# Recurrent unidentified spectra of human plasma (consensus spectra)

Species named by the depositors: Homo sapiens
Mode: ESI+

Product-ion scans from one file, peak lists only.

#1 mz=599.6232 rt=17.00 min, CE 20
76.038 = 82, 86.096 = 670, 88.038 = 89, 136.075 = 194, 156.028 = 85, 173.055 = 224, 191.066 = 1000, 192.069 = 55, 229.118 = 166, 304.150 = 65

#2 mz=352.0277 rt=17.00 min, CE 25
72.080 = 68, 188.002 = 31, 206.012 = 258, 224.023 = 1000, 225.026 = 43, 229.028 = 163, 230.023 = 31, 242.033 = 216, 247.039 = 341, 248.034 = 57, 265.049 = 342, 266.045 = 54, 269.974 = 84, 287.985 = 572, 305.995 = 159, 311.001 = 65, 329.011 = 108

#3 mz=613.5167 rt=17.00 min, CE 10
368.650 = 25, 609.914 = 167, 610.115 = 242, 610.315 = 184, 610.515 = 106, 610.716 = 53, 613.517 = 1000

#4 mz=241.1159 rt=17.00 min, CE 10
240.152 = 6, 241.116 = 1000

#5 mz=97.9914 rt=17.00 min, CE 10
55.935 = 121, 56.965 = 1000, 72.937 = 55, 97.991 = 61

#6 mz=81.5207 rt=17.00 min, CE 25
53.039 = 37, 54.034 = 42, 56.965 = 1000, 79.018 = 32

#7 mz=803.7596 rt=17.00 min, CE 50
70.064 = 1000, 72.080 = 449, 74.059 = 377, 84.044 = 431, 86.096 = 974, 101.070 = 466, 115.086 = 533, 129.065 = 205, 143.081 = 311, 155.081 = 151, 155.117 = 159, 159.091 = 232, 173.128 = 625, 183.148 = 290, 201.123 = 166, 226.118 = 473, 240.134 = 231, 244.128 = 164

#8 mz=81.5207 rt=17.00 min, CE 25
53.039 = 40, 54.034 = 42, 56.965 = 1000, 79.018 = 37

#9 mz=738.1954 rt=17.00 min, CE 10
738.195 = 521, 738.395 = 921, 738.596 = 1000

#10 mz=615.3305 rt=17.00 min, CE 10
612.494 = 21, 612.663 = 15, 612.829 = 13, 612.996 = 15, 613.161 = 11, 615.331 = 1000

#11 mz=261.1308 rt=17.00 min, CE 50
56.965 = 812, 84.960 = 1000, 91.054 = 105, 93.057 = 188, 93.070 = 103, 102.970 = 260, 111.892 = 193, 120.981 = 112, 129.902 = 412, 143.882 = 104, 147.913 = 486, 165.923 = 657, 175.908 = 139, 179.903 = 129, 181.918 = 110, 183.934 = 243, 197.048 = 111, 261.131 = 153

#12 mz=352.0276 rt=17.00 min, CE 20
72.080 = 135, 205.097 = 86, 206.012 = 187, 224.023 = 769, 229.028 = 207, 242.033 = 144, 247.039 = 580, 248.033 = 73, 265.049 = 920, 266.043 = 126, 269.974 = 164, 283.060 = 70, 287.985 = 1000, 305.995 = 289, 311.001 = 374, 329.011 = 772, 330.008 = 118, 347.022 = 65
